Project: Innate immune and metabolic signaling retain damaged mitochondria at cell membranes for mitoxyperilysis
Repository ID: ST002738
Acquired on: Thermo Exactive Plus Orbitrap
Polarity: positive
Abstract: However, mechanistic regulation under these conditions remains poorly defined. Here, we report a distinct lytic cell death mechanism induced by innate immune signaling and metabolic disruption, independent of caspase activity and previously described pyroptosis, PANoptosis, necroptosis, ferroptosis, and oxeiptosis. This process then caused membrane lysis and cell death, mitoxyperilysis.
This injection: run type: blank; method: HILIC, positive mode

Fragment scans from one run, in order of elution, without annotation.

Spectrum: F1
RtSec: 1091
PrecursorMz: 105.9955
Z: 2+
72.0444 (100)
64.9274 (42)
117.9314 (22)
115.5538 (21)
95.7489 (21)
86.3312 (20)
97.5323 (20)
50.8218 (18)
52.4522 (17)

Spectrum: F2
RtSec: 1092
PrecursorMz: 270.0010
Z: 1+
104.9923 (100)
105.9957 (49)

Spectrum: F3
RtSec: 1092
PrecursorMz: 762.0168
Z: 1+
186.9953 (100)
104.9922 (65)
268.9979 (38)
187.9986 (27)
270.0013 (16)
105.9956 (7)

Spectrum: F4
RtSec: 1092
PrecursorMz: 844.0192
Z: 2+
268.9980 (100)
186.9953 (71)
270.0013 (37)
187.9987 (16)
433.0040 (2)
351.0009 (2)
271.0023 (1)

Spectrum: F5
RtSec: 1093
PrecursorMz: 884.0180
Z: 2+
268.9979 (100)
186.9953 (55)
433.0039 (9)
351.0008 (5)
270.0013 (3)
515.0077 (1)
187.9986 (1)

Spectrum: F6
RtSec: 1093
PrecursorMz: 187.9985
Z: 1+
105.9957 (100)
104.9923 (97)
91.6228 (5)

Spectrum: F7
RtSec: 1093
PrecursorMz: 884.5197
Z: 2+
268.9979 (100)
186.9953 (58)
433.0040 (9)
270.0013 (8)
351.0008 (4)
187.9986 (3)
434.0074 (1)
515.0075 (1)

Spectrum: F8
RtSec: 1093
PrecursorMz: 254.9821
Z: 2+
104.9923 (100)
90.9766 (25)

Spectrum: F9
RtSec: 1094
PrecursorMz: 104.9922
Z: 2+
91.6206 (100)
91.6237 (69)
120.6453 (20)
97.3560 (18)
86.7699 (18)
68.8714 (17)
59.7153 (17)
85.2533 (17)
56.7009 (16)
56.4665 (16)
101.3389 (16)
75.6978 (16)
91.0993 (15)
69.0640 (15)
59.3649 (14)
69.9932 (13)
53.6334 (13)
54.3347 (12)

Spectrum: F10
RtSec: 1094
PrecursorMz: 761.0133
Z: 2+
186.9953 (100)
104.9922 (57)
268.9979 (42)

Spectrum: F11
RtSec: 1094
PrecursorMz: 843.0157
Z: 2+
186.9953 (100)
268.9979 (66)
104.9922 (45)

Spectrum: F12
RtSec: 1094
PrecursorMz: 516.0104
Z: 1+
104.9923 (100)
186.9954 (56)
187.9987 (28)
105.9956 (20)
270.0013 (3)
268.9980 (2)

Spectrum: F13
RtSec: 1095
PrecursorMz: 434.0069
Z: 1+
104.9923 (100)
105.9956 (25)
186.9954 (17)
187.9987 (11)

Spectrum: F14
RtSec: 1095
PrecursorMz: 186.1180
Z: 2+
186.1182 (100)
123.9310 (1)
70.6804 (1)
88.3556 (1)
109.8984 (1)
127.9382 (1)
197.1413 (1)
73.4546 (1)
92.5122 (1)
191.0870 (1)
57.6265 (1)
115.3008 (1)
63.1838 (1)
178.0006 (1)
110.5341 (1)
79.7797 (1)
112.4103 (1)
175.3918 (1)
67.3715 (1)
56.5215 (1)
53.7434 (1)
63.4199 (1)
61.2929 (1)
71.3949 (1)

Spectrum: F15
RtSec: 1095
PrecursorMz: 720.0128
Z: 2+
268.9980 (100)
186.9953 (98)
104.9923 (56)
433.0041 (3)
270.0014 (3)
351.0008 (2)
187.9986 (2)

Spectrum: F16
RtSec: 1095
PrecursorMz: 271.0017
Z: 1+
104.9923 (100)
106.9965 (46)
105.9956 (12)
188.9995 (1)

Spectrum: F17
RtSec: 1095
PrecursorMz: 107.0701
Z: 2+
89.0597 (100)
63.0442 (12)
107.0700 (6)
66.7436 (3)
121.8943 (3)
124.5293 (3)
70.8562 (3)
111.9264 (3)
98.1791 (3)
108.5980 (3)
89.1454 (2)
58.0803 (2)
66.9874 (2)
105.0695 (2)
78.8058 (2)
87.5796 (2)
78.4582 (2)

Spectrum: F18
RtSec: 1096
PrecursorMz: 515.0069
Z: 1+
104.9922 (100)
186.9953 (70)
268.9979 (4)

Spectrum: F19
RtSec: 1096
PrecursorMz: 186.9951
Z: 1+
104.9923 (100)

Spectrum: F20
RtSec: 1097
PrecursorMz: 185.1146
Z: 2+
185.1149 (100)
130.3677 (2)
161.1309 (1)
105.2317 (1)
75.5070 (1)
72.7297 (1)
109.9554 (1)
119.6222 (1)
72.9161 (1)
187.2854 (1)
86.6199 (1)
59.7466 (1)
63.6944 (1)
59.6156 (1)

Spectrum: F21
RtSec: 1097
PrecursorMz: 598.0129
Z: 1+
104.9923 (100)
186.9954 (81)
187.9988 (32)
105.9956 (17)
268.9981 (8)
270.0015 (6)

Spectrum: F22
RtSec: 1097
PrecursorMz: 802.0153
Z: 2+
268.9981 (100)
186.9954 (68)
433.0043 (6)
351.0009 (4)
270.0014 (3)
187.9988 (1)

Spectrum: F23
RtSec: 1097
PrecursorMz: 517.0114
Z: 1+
104.9923 (100)
186.9954 (54)
188.9996 (22)
106.9964 (16)
187.9987 (10)
105.9956 (10)
268.9980 (3)
271.0024 (2)

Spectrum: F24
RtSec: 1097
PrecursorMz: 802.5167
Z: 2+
268.9981 (100)
186.9954 (71)
270.0015 (10)
433.0042 (5)
187.9987 (5)
351.0009 (3)

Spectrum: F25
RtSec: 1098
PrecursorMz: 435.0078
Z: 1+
104.9923 (100)
106.9965 (20)
186.9953 (15)
105.9956 (10)
188.9995 (8)
187.9987 (3)

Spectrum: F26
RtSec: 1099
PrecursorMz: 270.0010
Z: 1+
104.9923 (100)
105.9957 (50)
187.9987 (1)

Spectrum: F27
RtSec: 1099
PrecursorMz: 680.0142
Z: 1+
186.9953 (100)
104.9923 (66)
187.9987 (32)
268.9980 (26)
270.0014 (16)
105.9956 (9)

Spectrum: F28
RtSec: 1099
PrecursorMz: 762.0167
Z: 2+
186.9953 (100)
104.9922 (65)
268.9979 (35)
187.9987 (26)
270.0014 (17)
105.9956 (7)

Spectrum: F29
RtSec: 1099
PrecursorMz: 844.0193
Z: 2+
268.9980 (100)
186.9953 (73)
270.0013 (38)
187.9987 (16)
433.0039 (2)
351.0009 (2)
271.0023 (1)

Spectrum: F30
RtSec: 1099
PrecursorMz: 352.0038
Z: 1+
104.9923 (100)
105.9957 (34)
187.9988 (8)
186.9955 (7)

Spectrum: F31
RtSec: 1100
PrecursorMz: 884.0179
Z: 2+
268.9981 (100)
186.9954 (56)
433.0043 (9)
351.0010 (4)
270.0014 (3)
515.0081 (1)
187.9988 (1)

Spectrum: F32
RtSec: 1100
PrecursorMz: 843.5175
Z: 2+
268.9980 (100)
186.9953 (67)
270.0013 (6)
187.9986 (3)
433.0042 (2)
351.0008 (2)

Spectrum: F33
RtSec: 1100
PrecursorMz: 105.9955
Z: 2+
72.0444 (100)
64.9274 (37)
105.9958 (26)
87.9326 (20)
56.1921 (15)
75.7766 (14)
80.4558 (14)
91.7552 (14)
58.1034 (13)
64.8311 (13)
59.8735 (13)
65.6628 (13)
64.2593 (13)

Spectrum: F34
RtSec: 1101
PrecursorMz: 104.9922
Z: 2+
91.6220 (100)
104.9925 (12)
87.2616 (10)
90.6887 (9)
51.8940 (8)
65.5980 (8)
118.8551 (8)
62.0579 (7)
64.8803 (7)

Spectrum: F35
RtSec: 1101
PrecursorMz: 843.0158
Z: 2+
268.9980 (100)
186.9953 (63)
351.0009 (2)
433.0042 (2)

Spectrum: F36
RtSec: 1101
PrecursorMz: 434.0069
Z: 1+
104.9923 (100)
105.9957 (25)
186.9954 (16)
187.9988 (11)

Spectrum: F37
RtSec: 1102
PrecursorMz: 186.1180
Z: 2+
186.1182 (100)
141.3786 (1)
165.8148 (1)
196.9259 (1)
176.5935 (1)
64.7886 (1)
74.5113 (1)
81.0641 (1)
58.3516 (1)
68.1033 (1)
95.2392 (1)
68.1740 (1)
55.1318 (1)
77.9038 (1)
51.3916 (1)
59.8430 (1)
50.6274 (1)
55.0148 (1)

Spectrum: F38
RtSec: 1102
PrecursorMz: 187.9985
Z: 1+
104.9923 (100)
105.9957 (92)

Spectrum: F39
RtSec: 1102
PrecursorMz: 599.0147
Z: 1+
104.9923 (100)
186.9953 (77)
188.9995 (25)
187.9987 (15)
106.9964 (13)
105.9956 (9)
268.9980 (8)
271.0025 (5)
270.0015 (2)

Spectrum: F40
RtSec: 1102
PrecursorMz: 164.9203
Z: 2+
164.9205 (100)
82.9449 (29)
119.0855 (1)
57.0701 (1)

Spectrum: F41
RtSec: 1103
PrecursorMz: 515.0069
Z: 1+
104.9923 (100)
186.9953 (74)
268.9979 (4)

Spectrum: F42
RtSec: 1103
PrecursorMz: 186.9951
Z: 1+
104.9923 (100)

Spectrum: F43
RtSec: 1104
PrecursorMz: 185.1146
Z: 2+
185.1148 (100)
166.4539 (1)
67.5166 (1)
138.2234 (1)
91.6214 (1)
63.5101 (1)
104.5993 (1)
61.6261 (1)
128.9847 (1)
107.3175 (1)
78.4532 (1)
84.7996 (1)
71.0457 (1)
56.5451 (1)
63.8223 (1)

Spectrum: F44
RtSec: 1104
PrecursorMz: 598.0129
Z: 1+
104.9923 (100)
186.9953 (83)
187.9987 (32)
105.9956 (16)
268.9980 (8)
270.0014 (6)

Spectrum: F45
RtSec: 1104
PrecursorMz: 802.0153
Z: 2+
268.9979 (100)
186.9953 (67)
433.0041 (6)
351.0008 (3)
270.0013 (3)
187.9986 (1)

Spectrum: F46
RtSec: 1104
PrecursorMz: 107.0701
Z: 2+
89.0597 (100)
91.6221 (42)
63.0442 (7)
107.0703 (4)
98.4174 (4)
102.6549 (4)
60.9110 (3)
116.8487 (3)
57.5644 (3)
85.4664 (3)
65.6305 (3)
80.4880 (3)
70.4013 (3)
52.7022 (3)
53.7561 (3)
66.0657 (3)

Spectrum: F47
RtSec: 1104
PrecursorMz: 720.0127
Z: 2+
268.9979 (100)
186.9953 (97)
104.9922 (57)
270.0013 (4)
433.0040 (3)
187.9986 (2)
351.0008 (2)

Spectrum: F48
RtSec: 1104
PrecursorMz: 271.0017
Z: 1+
104.9923 (100)
106.9965 (45)
105.9956 (11)

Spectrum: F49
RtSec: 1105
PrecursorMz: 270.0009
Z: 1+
104.9923 (100)
105.9956 (48)

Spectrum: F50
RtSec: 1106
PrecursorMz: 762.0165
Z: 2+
186.9953 (100)
104.9922 (65)
268.9979 (36)
187.9986 (26)
270.0013 (16)
105.9956 (7)

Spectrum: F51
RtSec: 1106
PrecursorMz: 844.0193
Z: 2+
186.9953 (100)
268.9979 (60)
104.9922 (50)
187.9986 (23)
270.0013 (22)
105.9956 (5)
